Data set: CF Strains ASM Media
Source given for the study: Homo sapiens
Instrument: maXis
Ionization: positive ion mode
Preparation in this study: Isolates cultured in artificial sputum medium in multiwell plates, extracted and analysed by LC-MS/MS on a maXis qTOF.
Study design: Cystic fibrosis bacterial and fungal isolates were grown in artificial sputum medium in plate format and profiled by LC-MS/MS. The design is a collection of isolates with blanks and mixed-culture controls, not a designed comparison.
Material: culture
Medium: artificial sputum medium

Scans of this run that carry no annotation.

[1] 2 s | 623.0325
strong (>30%): 393.9736 413.9724 475.9877 477.9916 540.0061 558.0203 623.0325
medium (5-30%): 267.9440 331.9596 415.9742 455.9912 457.9846 478.9963 541.0085

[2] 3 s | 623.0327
strong (>30%): 475.9985 540.0088 623.0360
medium (5-30%): 267.9505 289.9515 331.9564 393.9717 411.9832 413.9781 455.9887 457.9775 477.9909 541.0062 558.0190

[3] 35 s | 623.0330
strong (>30%): 475.9956 540.0076 558.0161 623.0314
medium (5-30%): 269.9516 289.9367 331.9595 413.9779 415.9706 455.9859 457.9800 477.9945 541.0049 559.0248

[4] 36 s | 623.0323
strong (>30%): 477.9894 540.0057 623.0342
medium (5-30%): 212.9180 269.9410 287.9724 290.9255 329.9574 331.9520 393.9705 415.9733 457.9766 475.9959 558.0200

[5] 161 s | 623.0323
strong (>30%): 477.9933 540.0073 558.0153 623.0311
medium (5-30%): 289.9401 331.9552 373.9596 393.9745 395.9691 415.9745 455.9933 457.9845 519.9908 541.0178

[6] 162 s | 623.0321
strong (>30%): 477.9890 540.0037 558.0095 623.0333
medium (5-30%): 129.1056 331.9551 333.9334 343.6584 382.3823 393.9793 413.9785 457.9812 475.9939 559.0138

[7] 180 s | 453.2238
strong (>30%): 238.1072
medium (5-30%): 110.0696 127.0901 139.0410 178.0161 186.0915 227.1066 231.1335 239.1105 243.0948 244.0751 303.0306 332.1350 451.2601

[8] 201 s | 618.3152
strong (>30%): 95.0614 227.1095 229.1223 330.0013 331.9576 342.1673 345.1944 359.1190 393.9702 415.9671 477.9916 539.8048 540.0076 558.0173

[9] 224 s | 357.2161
strong (>30%): 143.0975 216.1242 261.0230 274.1004 355.0634
medium (5-30%): 99.0423 141.0705 153.0039 156.1013 197.0596 217.1066 245.1009 263.0198 273.0993

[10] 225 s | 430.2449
strong (>30%): 159.0663 216.1247
medium (5-30%): 95.0922 99.0433 99.0600 101.0264 110.0986 115.0426 130.0811 242.1469 270.1295 302.1864 326.0977 340.0606

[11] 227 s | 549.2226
strong (>30%): 286.1059 287.1089
medium (5-30%): 127.0495 139.0362 142.0664 188.0662 195.1112 285.1342 286.1736 288.1221 294.1408 304.1141 328.0713 470.9962

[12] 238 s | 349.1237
strong (>30%): 103.0573 181.0918 182.0972 214.0708 227.0966
medium (5-30%): 102.8892 160.0451 173.0412 180.0846 183.1045 198.0910 227.1314 228.0965 228.1752

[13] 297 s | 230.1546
strong (>30%): 159.0697 172.0786 184.0772 230.1544
medium (5-30%): 105.0355 130.0695 133.0078 146.0605 158.0623 160.0718 163.8393 173.0800 185.0835 185.1054

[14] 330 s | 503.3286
strong (>30%): 244.1708 260.1657
medium (5-30%): 151.0709 165.9786 178.9214 211.1061 212.0661 245.1750 248.0943 261.1726 300.9168 315.1637 354.9490 411.9870

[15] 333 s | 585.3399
strong (>30%): 123.1192 216.1255 324.2180 371.2188 585.3367
medium (5-30%): 126.1013 159.0643 170.1144 202.1101 217.1333 218.1416 326.2041 397.2291 522.2462

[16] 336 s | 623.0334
strong (>30%): 477.9941 540.0056 558.0154 621.4202 623.0340
medium (5-30%): 269.9322 411.9856 413.9810 415.9784 455.9910 457.9880 475.9943 478.9924 620.1771

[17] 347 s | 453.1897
strong (>30%): 453.1891
medium (5-30%): 125.0210 184.0764 206.9359 210.1107 224.0916 252.8382 261.2291 276.0752 285.1035 289.1505 295.7658 311.1813 367.1598

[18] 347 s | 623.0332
strong (>30%): 282.2796 475.9881 477.9891 540.0092 623.0293
medium (5-30%): 264.2679 283.2814 393.9692 413.9794 415.9858 455.9852 541.0019 558.0562 602.0244

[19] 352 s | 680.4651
strong (>30%): 219.0115 246.8653 254.2849 267.0508 308.1487 411.0392 496.0359 591.3181 608.3917 680.4706
medium (5-30%): 151.0074 437.2035 452.1805 495.3411

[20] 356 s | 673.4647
strong (>30%): 341.2071 359.2175
medium (5-30%): 102.0742 317.2141 337.2418 341.2793 342.2097 357.2008 357.2576 358.2021 359.2936 360.2203 361.2366 394.3033

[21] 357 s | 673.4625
strong (>30%): 341.2083 359.2166
medium (5-30%): 117.0896 133.1004 242.2773 335.2224 341.2537 342.2113 357.1946 358.2253 360.1743 360.2220 365.1181 635.4382

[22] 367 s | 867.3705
strong (>30%): 453.1677 454.1708
medium (5-30%): 374.9521 437.1963 453.2183 455.1701
weak (<5%): 185.1270 306.1559 306.7614 371.1779 395.3731 417.4518 438.1919 551.1312

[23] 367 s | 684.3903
strong (>30%): 270.1865
medium (5-30%): 45.9139 160.0726 202.1090 263.3120 267.0541 268.1716 269.1769 271.1889 271.2250 413.0729 437.1981 438.2134 682.1239

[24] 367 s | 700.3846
strong (>30%): 286.1815
medium (5-30%): 184.0737 232.7588 284.2032 286.2293 287.1901 288.2826 304.9328 437.1901 439.2133 480.8969 497.1743 598.2992 607.3037

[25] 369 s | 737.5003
strong (>30%): 184.0776 437.1913 737.5001
medium (5-30%): 119.0918 131.0145 137.0878 273.0908 301.1056 406.0969 432.8953 438.1916 485.2832 548.1297 620.3345

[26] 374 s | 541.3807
strong (>30%): 270.1874 272.2027
medium (5-30%): 184.0742 271.1903 273.2061

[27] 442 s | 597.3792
strong (>30%): 319.2256
medium (5-30%): 301.1429 320.2292 321.2362 595.3788
weak (<5%): 83.9919 93.0678 122.1044 288.2458 302.1446 317.1468 317.2123 318.2136 554.9557

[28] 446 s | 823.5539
strong (>30%): 527.3197 528.3263
medium (5-30%): 111.0855 123.1236 201.0875 242.2864 280.2329 319.2192 357.2036 450.3736 465.2296 476.8563 526.9727 530.3311

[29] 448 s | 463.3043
strong (>30%): 463.3057
medium (5-30%): 110.0717 123.1214 139.0736 141.0733 164.9302 225.0721 260.1961 302.1419 318.8626 337.1633 338.1723 377.1938 447.3710

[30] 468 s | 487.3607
strong (>30%): 487.3633
medium (5-30%): 95.0477 131.0852 154.0615 191.0181 193.1560 210.1282 229.1136 245.1756 275.1844 296.9570 423.0962 458.2584 484.3953

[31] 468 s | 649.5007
strong (>30%): 321.2436 322.2458 351.2513
medium (5-30%): 82.9422 118.0659 184.0758 208.0013 246.9560 292.7824 321.2023 322.1756 325.2299 331.1878 582.8848

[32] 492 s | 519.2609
strong (>30%): 519.2633
medium (5-30%): 251.0512 307.1115 364.1716 437.2534
weak (<5%): 173.1326 184.0765 220.8806 269.1535 281.1885 308.1627 362.0321 363.1753 446.4038

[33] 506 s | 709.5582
strong (>30%): 353.2682 379.2837
medium (5-30%): 354.2734 380.2884 381.2883
weak (<5%): 353.2060 355.2755 378.3393

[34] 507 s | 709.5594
strong (>30%): 353.2688 379.2838
medium (5-30%): 354.2726 380.2891
weak (<5%): 381.2917

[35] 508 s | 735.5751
strong (>30%): 184.0742 379.2841
medium (5-30%): 185.0760 380.2875 381.2950 591.5321
weak (<5%): 377.3103 379.3392

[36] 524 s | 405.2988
strong (>30%): 86.1013 95.0847 117.0765 119.0832 159.1185 178.1220 182.0833 200.1526 218.2093 220.2165 264.2730 301.2509 307.2214 368.3763

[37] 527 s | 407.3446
strong (>30%): 407.3431
medium (5-30%): 82.0647 86.0946 120.0854 121.0851 125.0012 140.9529 156.9819 182.0905 184.0774 229.0589 241.0535 264.2703 388.3694

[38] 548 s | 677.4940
strong (>30%): 117.0934 607.3932 663.4524
medium (5-30%): 157.1239 175.1352 395.2788 397.1821 537.2900 552.3335 608.4058 664.4717 674.4318 675.5163 677.4976

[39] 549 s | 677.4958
strong (>30%): 607.3906 663.4519 664.4620
medium (5-30%): 117.0916 175.1308 179.1797 321.2420 395.2746 551.3339 577.5225 608.4017 675.4478 675.5153 675.6182

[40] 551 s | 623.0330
strong (>30%): 264.2694 282.2761 353.9592 455.9840 475.9916 477.9843 540.0067 558.0176 623.0319
medium (5-30%): 181.0363 265.2770 266.2753 332.9603 604.5959

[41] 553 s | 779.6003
strong (>30%): 184.0753 385.2383 421.2946 422.2948
medium (5-30%): 114.0891 204.0981 264.2650 322.6972 381.3013 421.7608 423.3013 549.3792 577.5277 776.5337

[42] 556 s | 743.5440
strong (>30%): 184.0752 385.2380
medium (5-30%): 107.0879 381.2941 386.2402 387.2406 407.3146 558.4852 603.5323 604.5314 605.5510 682.4795 685.4285 741.5570

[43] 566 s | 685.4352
strong (>30%): 685.4381
medium (5-30%): 148.1725 157.1211 164.0073 169.0995 176.0532 184.0751 259.2154 280.2591 294.1374 541.2220 648.6381 654.3664 683.5157

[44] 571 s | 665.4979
strong (>30%): 252.2703 264.2685 353.2356 495.2719 551.3316 665.4979
medium (5-30%): 262.9934 282.2782 313.2807 363.1723 439.1933 552.3260 663.4504 663.4801

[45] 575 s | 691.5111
strong (>30%): 691.5082
medium (5-30%): 123.1170 148.1171 182.1400 184.2116 186.0806 264.2664 320.3018 353.2325 549.4818 551.5078 634.4362 688.7084 689.4996

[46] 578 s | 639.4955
strong (>30%): 264.2684 578.4586 639.4976
medium (5-30%): 95.0864 234.1493 251.1470 260.1595 280.1516 281.1533 282.2880 477.3143 577.4532 618.5985 637.5279

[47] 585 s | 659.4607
strong (>30%): 465.3342 487.3110 599.4345 659.4575
medium (5-30%): 137.1345 139.1226 184.0738 223.1494 333.1401 334.1351 345.1973 417.2737 520.5123 577.4570

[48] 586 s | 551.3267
strong (>30%): 264.2697 265.2705 551.3222
medium (5-30%): 142.9611 202.1599 205.1982 252.2703 253.2769 268.2769 271.1563 276.2372 282.2809 412.4025 414.2591

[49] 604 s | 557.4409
strong (>30%): 557.4399
medium (5-30%): 120.0831 132.1044 138.1302 150.1000 166.0899 217.1943 252.1718 320.3120 345.9325 483.4066 537.5013 540.4825 555.4543

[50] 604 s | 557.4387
strong (>30%): 557.4391
medium (5-30%): 111.1146 152.1501 161.1532 252.2600 254.2498 264.2697 265.2784 357.0786 364.8436 415.1436 513.4069 536.5979 555.4886

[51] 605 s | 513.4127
strong (>30%): 513.4133
medium (5-30%): 89.0014 170.0623 172.0721 248.1692 256.2665 284.2666 333.3598 345.1658 345.2079 397.3545 457.2818 469.3741 497.4088

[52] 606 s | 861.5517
strong (>30%): 415.1764 471.2399 527.3038 581.2392
medium (5-30%): 416.1833 472.2415 528.3038 563.2299 582.2412 619.2877 637.2941 675.3510 676.3635 731.4111

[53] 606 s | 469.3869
strong (>30%): 469.3877
weak (<5%): 105.0742 123.1146 165.0987 168.1367 173.0828 201.2057 225.1463 234.1438 260.1643 270.2488 376.3236 385.3856 467.3176

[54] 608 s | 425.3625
strong (>30%): 425.3612
medium (5-30%): 81.0737 111.0834 173.0491 177.1763 193.1230 197.0182 227.2244 236.1071 240.0854 245.1944 333.1066 408.3360 423.3317

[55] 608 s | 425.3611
strong (>30%): 425.3626
medium (5-30%): 87.0433 95.0896 119.0138 121.0654 135.1176 161.1004 184.0765 209.0891 226.2125 275.2403 395.2665
weak (<5%): 272.2081 370.3283

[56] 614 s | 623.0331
strong (>30%): 264.2708 540.0083 558.0215 623.0370
medium (5-30%): 252.2728 265.2737 265.2959 269.9312 282.2837 284.2944 393.9698 413.9810 619.3630 620.3640

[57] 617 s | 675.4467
strong (>30%): 157.1225 673.4967
medium (5-30%): 133.0894 206.1408 215.1648 235.1518 250.0048 285.2834 546.5289 577.5215 577.6271 621.4099 658.5551 660.6195

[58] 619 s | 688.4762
strong (>30%): 688.4735
medium (5-30%): 164.0128 186.1268 205.0876 207.2082 262.1462 288.1179 308.1521 397.2814 498.3284 576.3466 628.4643 629.4717 686.4638

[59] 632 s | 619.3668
strong (>30%): 264.2704 282.2909 289.9470 339.2914 540.0031 619.3698
medium (5-30%): 252.2715 351.9562 353.3965 380.3189 477.9909 558.0127 559.5165 617.5489

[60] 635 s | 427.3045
strong (>30%): 427.3021
medium (5-30%): 87.0287 107.0870 111.0479 139.1112 151.1543 174.0575 211.1008 216.1269 233.1842 260.9440 273.0490 367.4085 425.4594

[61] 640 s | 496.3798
strong (>30%): 260.1658
medium (5-30%): 113.0381 159.0656 182.9992 197.8922 241.2722 259.0778 260.2309 261.1722 405.3279 406.3351 433.3165 494.3946 494.5139

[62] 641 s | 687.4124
strong (>30%): 687.4126
medium (5-30%): 49.9664 97.1051 109.1018 149.1347 163.0921 299.2597 313.2854 549.4797 591.5936 615.5020 616.4937 617.5325 685.4334

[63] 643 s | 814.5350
strong (>30%): 200.1217 814.5402
medium (5-30%): 87.0451 145.0876 184.0752 185.1126 203.1325 229.1449 258.1654 261.1712 725.5056 796.6645 812.0649 812.5656

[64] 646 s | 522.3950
strong (>30%): 260.1664
medium (5-30%): 87.0452 95.1039 249.2450 261.1681 264.2713 264.3133 270.1821 288.1885 300.3478 382.8304 383.3323 504.5108 520.4222

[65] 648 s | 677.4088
strong (>30%): 616.4969 675.5128 677.4084
medium (5-30%): 82.0647 211.1494 287.2038 322.2076 367.1754 465.3150 567.3964 607.3736 607.4559 674.6614 675.4691

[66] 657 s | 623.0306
strong (>30%): 264.2690 313.1765 477.9937 540.0082 558.0260 623.0344
medium (5-30%): 157.1268 190.9714 291.9462 300.2545 413.9760 540.0901 621.4090 621.4656

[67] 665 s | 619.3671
strong (>30%): 264.2716 455.9941 540.0122 558.0186 616.5135 619.3663
medium (5-30%): 157.1260 177.0885 291.2363 344.2940 362.3088 476.0034 573.3498 617.5764

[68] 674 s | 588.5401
strong (>30%): 586.4744 588.5469
medium (5-30%): 87.0391 251.1052 263.2628 310.3164 312.3352 315.2719 459.3230 471.3228 478.2182 537.8821 563.4191 586.5365

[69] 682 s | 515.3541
strong (>30%): 515.3564
medium (5-30%): 188.1959 199.0572 256.2698 264.2741 284.2634 318.7875 336.8096 355.6682 369.2349 453.0134 493.4359 512.5063 513.4180

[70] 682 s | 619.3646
strong (>30%): 262.2584 264.2665 477.9953 539.9967 615.4832 619.3662
medium (5-30%): 124.0914 176.2115 189.9671 287.9485 352.9480 559.5162 616.5682 617.4952

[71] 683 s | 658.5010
strong (>30%): 655.4906 658.5010
medium (5-30%): 87.0453 95.0846 186.0996 201.1609 225.0792 388.4282 432.2365 434.2481 448.3175 546.3722 602.4500 656.4893

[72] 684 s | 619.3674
strong (>30%): 262.2555 264.2671 340.3728 415.3148 475.9966 540.0067 616.5820 619.3669
medium (5-30%): 121.1027 245.9545 280.2666 309.9594 311.9539 617.5959

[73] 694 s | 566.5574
strong (>30%): 264.2722 265.2755 282.2804 310.3114
medium (5-30%): 198.9483 236.2404 252.2671 281.1358 281.2973 282.3236 327.3372 359.1792 487.2878 564.5107

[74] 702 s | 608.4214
strong (>30%): 608.4221
medium (5-30%): 87.0452 110.1091 117.0916 131.0351 140.0762 205.0759 225.0957 279.2818 281.3008 283.2657 311.2938 314.2891 605.4150

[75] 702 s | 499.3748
strong (>30%): 260.1672
medium (5-30%): 157.9945 197.0264 198.0909 203.1787 232.1337 271.1662 273.1800 274.1872 312.3012 339.0791 411.2691 457.2672 497.3696

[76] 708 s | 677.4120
strong (>30%): 677.4112
medium (5-30%): 85.0412 111.1236 175.1295 293.2735 300.1972 338.2464 340.9646 367.3178 474.3912 607.3979 614.4156 630.3091 674.6575

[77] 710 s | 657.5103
strong (>30%): 657.5079
medium (5-30%): 87.0436 136.0802 235.2350 289.0944 319.2271 321.2372 337.2745 340.2930 366.4153 377.2736 380.2455 621.2537 655.5060

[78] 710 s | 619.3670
strong (>30%): 362.3060 540.0148 617.4296 619.3685
medium (5-30%): 99.0842 109.1023 136.1104 264.2595 395.2444 411.9966 413.9801 465.4025 527.3759 616.4250

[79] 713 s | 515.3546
strong (>30%): 515.3509
medium (5-30%): 83.0670 134.0719 228.2318 256.2676 276.7823 283.2738 381.8035 411.2968 444.9724 462.5100 469.3084 473.2636 498.4912

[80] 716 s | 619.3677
strong (>30%): 619.3676
medium (5-30%): 143.1250 186.9651 276.0948 307.2870 331.9494 335.8396 352.9327 457.1560 492.3190 540.0100 563.4722 617.5080 617.5844

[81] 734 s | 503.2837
strong (>30%): 503.2814
medium (5-30%): 136.0620 333.0045 336.9847 400.2338 401.2326 457.2772 458.2816 459.2809 460.4435 473.1552 500.3701 501.3850 501.4218

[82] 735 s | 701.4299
strong (>30%): 184.0745 701.4301
medium (5-30%): 88.0497 182.1267 183.9447 223.1291 323.1938 331.1947 363.3314 423.2604 645.3647 698.4460 699.5392 699.6840

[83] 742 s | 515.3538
strong (>30%): 515.3525
medium (5-30%): 124.1221 162.9978 216.1783 256.2766 260.1725 283.2605 318.7867 325.8277 329.2273 336.8124 498.4370 513.3925 513.4960

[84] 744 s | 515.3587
strong (>30%): 256.2668 515.3555
medium (5-30%): 227.1073 275.1711 283.2645 338.3071 381.7961 404.0168 408.7815 469.3145 499.4420 510.3178 513.4070 513.5259

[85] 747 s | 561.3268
strong (>30%): 559.3795 559.5167 561.3243
medium (5-30%): 209.1172 282.2828 299.3042 310.3204 327.3982 515.3185 516.3149 517.3782 541.5178 558.5508 559.1631

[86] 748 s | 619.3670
strong (>30%): 264.2698 617.4549 619.3657
medium (5-30%): 152.0670 306.2708 329.7191 357.1508 385.2297 458.8797 539.9967 560.5071 567.3311 573.3612 616.5701

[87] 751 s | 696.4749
strong (>30%): 560.5008
medium (5-30%): 139.0805 158.9630 186.1293 200.1229 203.1278 264.2388 311.3079 467.3928 468.9713 477.4683 561.5096 634.6009 693.4650

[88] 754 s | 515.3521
strong (>30%): 515.3557
medium (5-30%): 106.0728 243.0754 256.2709 257.2664 258.2718 264.2654 283.2919 308.8150 381.7993 447.2771 469.3147 470.3014 512.5070

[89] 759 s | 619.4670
strong (>30%): 560.5040 561.5077
medium (5-30%): 80.9520 247.9256 307.1694 362.3807 476.0075 515.9155 540.0012 544.0894 558.0218 562.5137 573.3377 617.5107

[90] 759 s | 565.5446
strong (>30%): 264.2701 265.2717 282.2834
medium (5-30%): 109.1061 223.1408 252.2713 262.2652 283.2816 284.2874 309.3242 310.3114 311.3067 447.3709 562.5101

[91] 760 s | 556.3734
strong (>30%): 87.0434 135.1007 157.1214 265.2773 271.2614 300.2962 301.2094 303.2313 329.9144 418.9321 428.3505 515.4415 553.8733 554.4385
